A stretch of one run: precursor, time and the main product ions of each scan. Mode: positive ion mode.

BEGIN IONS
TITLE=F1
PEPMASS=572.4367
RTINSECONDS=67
85.099 1
89.059 2
133.086 5
177.113 2
184.074 4
185.077 3
186.077 3
187.091 1
221.142 2
229.218 1
273.241 2
274.274 4
309.205 1
415.255 7
431.221 1
467.364 1
469.233 1
490.282 1
542.342 2
554.338 1
555.419 15
568.334 1
572.436 100
END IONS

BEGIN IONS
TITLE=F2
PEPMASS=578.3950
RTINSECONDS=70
184.073 37
502.330 4
520.342 100
566.324 3
578.396 18
END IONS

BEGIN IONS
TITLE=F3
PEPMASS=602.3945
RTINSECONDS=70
184.073 29
526.331 4
544.341 100
602.396 19
END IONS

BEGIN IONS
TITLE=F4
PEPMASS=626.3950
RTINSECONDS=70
184.073 15
550.331 6
568.341 100
626.397 14
END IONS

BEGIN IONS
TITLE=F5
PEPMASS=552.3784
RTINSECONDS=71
104.107 2
184.072 12
274.275 2
476.307 4
476.326 2
494.326 100
552.377 19
END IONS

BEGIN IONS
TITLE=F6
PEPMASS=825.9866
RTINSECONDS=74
104.107 2
184.073 3
483.249 15
507.246 11
507.270 3
520.346 4
531.256 9
542.320 100
543.326 3
544.337 11
566.323 58
567.320 5
568.347 10
569.344 2
590.324 30
591.336 2
825.982 68
END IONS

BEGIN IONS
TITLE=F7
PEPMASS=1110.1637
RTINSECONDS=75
104.108 2
383.250 1
483.253 10
484.268 1
507.247 10
508.253 4
520.348 3
531.252 11
532.252 3
534.377 1
542.322 32
543.327 17
544.352 4
558.359 1
566.320 40
567.314 10
567.336 10
568.343 8
569.339 2
590.323 42
591.332 19
847.489 2
1061.647 4
1061.718 2
1062.653 5
1062.715 1
1063.736 2
1085.648 9
1085.682 8
1086.618 1
1086.669 13
1087.696 4
1106.103 3
1107.112 6
1107.158 2
1110.147 100
END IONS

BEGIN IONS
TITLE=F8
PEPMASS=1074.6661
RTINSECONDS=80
184.073 1
483.249 1
520.343 8
521.345 3
542.325 8
543.328 2
544.342 6
545.348 2
548.277 1
549.280 1
566.324 3
567.330 1
568.340 2
590.324 1
1039.681 11
1040.687 1
1061.664 14
1062.667 7
1063.679 20
1064.678 2
1071.229 1
1074.659 100
END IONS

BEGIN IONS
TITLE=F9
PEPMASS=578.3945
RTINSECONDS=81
104.107 3
184.073 12
502.330 7
520.341 100
578.395 14
END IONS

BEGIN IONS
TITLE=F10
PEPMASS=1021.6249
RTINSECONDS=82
496.342 5
502.329 2
520.342 100
544.341 19
1021.632 66
END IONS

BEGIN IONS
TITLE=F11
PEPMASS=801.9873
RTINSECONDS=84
104.107 2
483.248 18
518.313 2
520.341 19
542.321 100
543.326 4
544.342 8
566.320 5
801.978 41
END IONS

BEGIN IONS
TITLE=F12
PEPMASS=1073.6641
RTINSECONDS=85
184.073 2
483.247 6
496.336 3
507.243 2
518.311 2
520.345 36
542.323 69
543.329 8
544.343 19
545.340 3
546.348 5
547.362 4
548.275 9
548.360 3
566.322 28
567.333 4
568.332 3
570.349 2
571.354 4
1015.680 66
1037.661 5
1061.659 100
1062.663 10
1062.708 3
1063.661 3
END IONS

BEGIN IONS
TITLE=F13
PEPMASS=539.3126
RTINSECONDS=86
86.095 1
104.107 6
184.075 2
240.100 2
319.198 2
337.274 2
439.191 1
443.172 1
455.182 5
455.206 2
479.157 1
479.184 1
499.237 1
500.781 2
502.260 2
502.332 13
509.780 4
520.342 1
537.591 1
539.315 100
END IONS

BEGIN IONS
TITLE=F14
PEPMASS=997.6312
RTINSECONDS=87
184.073 5
478.331 2
496.340 69
502.329 2
520.340 70
542.326 3
566.324 2
997.632 100
END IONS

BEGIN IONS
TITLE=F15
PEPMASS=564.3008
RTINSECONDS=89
119.085 27
133.064 5
279.122 8
413.197 13
427.175 2
461.206 10
503.184 3
520.340 4
547.269 100
564.301 65
END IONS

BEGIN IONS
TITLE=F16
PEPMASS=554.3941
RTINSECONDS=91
104.107 3
184.073 20
478.332 9
496.342 100
554.395 15
END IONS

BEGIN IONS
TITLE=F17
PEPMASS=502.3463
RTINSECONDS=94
104.107 2
119.086 1
131.007 1
133.096 1
161.017 2
189.160 1
203.179 1
247.204 1
269.230 1
287.236 1
291.231 1
313.275 4
319.291 1
330.282 2
359.206 2
361.275 16
399.247 3
425.273 1
443.277 30
484.283 7
485.286 2
485.309 1
485.350 8
500.748 1
502.349 100
END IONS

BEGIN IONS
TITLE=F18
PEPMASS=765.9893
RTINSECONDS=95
104.108 2
459.249 19
518.324 100
519.326 4
765.988 25
END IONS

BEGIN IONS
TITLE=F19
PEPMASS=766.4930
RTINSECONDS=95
104.107 3
459.245 25
460.258 7
518.321 100
519.326 46
766.487 43
END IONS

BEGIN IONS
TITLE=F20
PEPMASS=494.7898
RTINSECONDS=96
104.104 39
183.044 21
184.077 78
228.992 12
431.190 32
473.283 33
476.308 17
478.327 100
END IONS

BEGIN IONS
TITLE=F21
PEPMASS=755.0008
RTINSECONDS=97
104.105 3
184.072 6
459.247 16
478.338 3
496.341 74
497.336 3
518.322 100
519.315 2
754.994 18
END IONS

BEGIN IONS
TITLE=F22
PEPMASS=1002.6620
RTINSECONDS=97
496.340 20
518.323 15
991.677 97
992.681 10
1002.660 100
END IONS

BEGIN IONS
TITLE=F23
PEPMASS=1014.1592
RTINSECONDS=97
459.247 23
460.251 6
518.323 100
519.326 42
1011.427 3
1014.159 78
END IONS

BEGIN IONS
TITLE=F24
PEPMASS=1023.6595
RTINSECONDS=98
104.107 1
496.341 14
497.338 1
502.346 1
518.325 1
522.350 1
534.290 1
775.997 1
1020.409 1
1023.661 100
END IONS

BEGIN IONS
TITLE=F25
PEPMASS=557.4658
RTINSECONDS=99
89.060 16
133.085 30
134.089 9
177.111 17
178.115 7
221.137 4
265.165 2
283.176 3
284.176 3
327.204 4
328.204 4
371.228 80
372.231 100
498.347 7
499.349 29
526.306 8
527.308 7
540.418 30
555.674 4
END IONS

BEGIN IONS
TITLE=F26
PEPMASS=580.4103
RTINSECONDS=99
184.072 28
504.346 5
522.356 100
END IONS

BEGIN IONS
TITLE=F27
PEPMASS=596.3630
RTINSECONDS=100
104.106 12
162.946 2
184.073 74
185.078 2
419.189 4
421.187 3
432.197 3
478.257 11
478.285 2
478.330 6
479.265 3
480.267 7
496.343 100
497.343 13
534.289 60
536.297 10
549.157 6
552.316 2
578.362 22
579.166 18
579.196 4
END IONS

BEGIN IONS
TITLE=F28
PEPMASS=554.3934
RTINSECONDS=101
104.107 3
184.073 13
478.331 10
496.341 100
554.395 14
END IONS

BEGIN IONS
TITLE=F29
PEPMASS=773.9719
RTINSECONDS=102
104.107 12
184.070 6
459.251 10
459.272 6
460.244 6
475.216 5
496.343 34
518.322 62
519.303 6
519.330 15
520.320 5
522.355 7
523.338 4
523.375 5
528.335 3
534.297 100
535.302 2
560.293 2
611.198 2
671.168 4
671.218 6
714.302 3
773.973 57
END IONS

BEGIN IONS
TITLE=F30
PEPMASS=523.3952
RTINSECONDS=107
86.097 5
104.107 27
105.110 9
125.000 7
166.062 2
184.073 100
185.076 40
258.111 4
259.114 2
339.291 2
340.294 9
446.276 4
505.350 83
521.694 8
END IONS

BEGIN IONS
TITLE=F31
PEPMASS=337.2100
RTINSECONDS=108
59.063 100
89.061 7
133.086 3
151.096 22
152.101 15
279.095 5
320.287 14
END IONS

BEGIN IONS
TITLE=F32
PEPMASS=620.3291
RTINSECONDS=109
104.106 4
162.943 1
184.072 12
236.982 1
321.212 2
342.274 1
441.204 1
445.203 2
457.204 4
501.231 3
504.278 7
522.350 1
560.302 11
618.355 1
618.423 1
620.326 100
END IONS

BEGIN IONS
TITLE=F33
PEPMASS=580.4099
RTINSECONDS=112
104.107 2
184.073 10
504.346 7
522.356 100
580.408 15
END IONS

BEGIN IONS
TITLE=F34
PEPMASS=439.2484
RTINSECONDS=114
107.085 3
119.085 3
133.064 5
135.079 9
159.116 3
161.134 4
177.129 2
207.102 7
263.130 8
305.174 5
319.194 77
320.200 4
337.201 2
379.216 16
422.347 2
439.250 100
END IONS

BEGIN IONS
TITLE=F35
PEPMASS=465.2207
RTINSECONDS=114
119.086 7
131.087 3
165.048 4
167.061 3
195.114 3
197.072 12
213.053 3
220.126 25
222.141 2
223.148 9
225.063 3
235.147 100
237.164 29
281.111 8
299.121 5
313.134 10
331.146 61
405.175 2
465.218 47
END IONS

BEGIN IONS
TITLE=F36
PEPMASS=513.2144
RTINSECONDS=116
184.073 4
185.077 2
186.078 3
457.153 100
495.355 4
513.214 47
END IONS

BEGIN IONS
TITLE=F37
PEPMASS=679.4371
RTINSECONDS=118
184.072 1
185.073 1
301.139 1
401.193 1
401.209 1
510.348 2
532.336 1
539.342 1
548.364 1
581.528 1
617.195 1
618.184 3
619.184 13
619.260 1
620.215 1
620.363 1
620.402 1
621.390 4
621.414 3
662.379 1
662.405 1
677.248 1
679.441 100
END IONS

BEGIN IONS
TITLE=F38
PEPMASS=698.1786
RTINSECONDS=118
184.072 2
521.140 11
580.361 3
594.173 18
638.159 100
656.168 13
698.181 64
END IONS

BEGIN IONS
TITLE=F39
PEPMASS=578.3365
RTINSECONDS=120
88.111 23
104.106 2
147.016 1
149.022 1
165.034 1
183.039 1
184.072 4
229.000 1
279.159 4
282.289 2
393.078 2
393.113 1
435.172 13
437.307 1
449.137 3
449.162 1
491.223 2
502.321 1
518.368 1
519.301 9
520.338 30
522.299 1
533.269 1
533.292 1
543.356 2
561.264 8
561.356 1
578.341 100
END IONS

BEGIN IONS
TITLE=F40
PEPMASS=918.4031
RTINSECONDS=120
104.108 1
492.332 1
504.344 4
510.355 30
532.332 6
533.332 1
594.174 6
617.171 2
638.161 48
656.161 2
656.182 5
753.450 1
856.536 1
900.521 2
918.395 100
END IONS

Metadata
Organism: Mus musculus
Strain: C57BL/6
Treatment: high-fat diet plus streptozotocin
Material: plasma
Time: 24 weeks of age
Dataset: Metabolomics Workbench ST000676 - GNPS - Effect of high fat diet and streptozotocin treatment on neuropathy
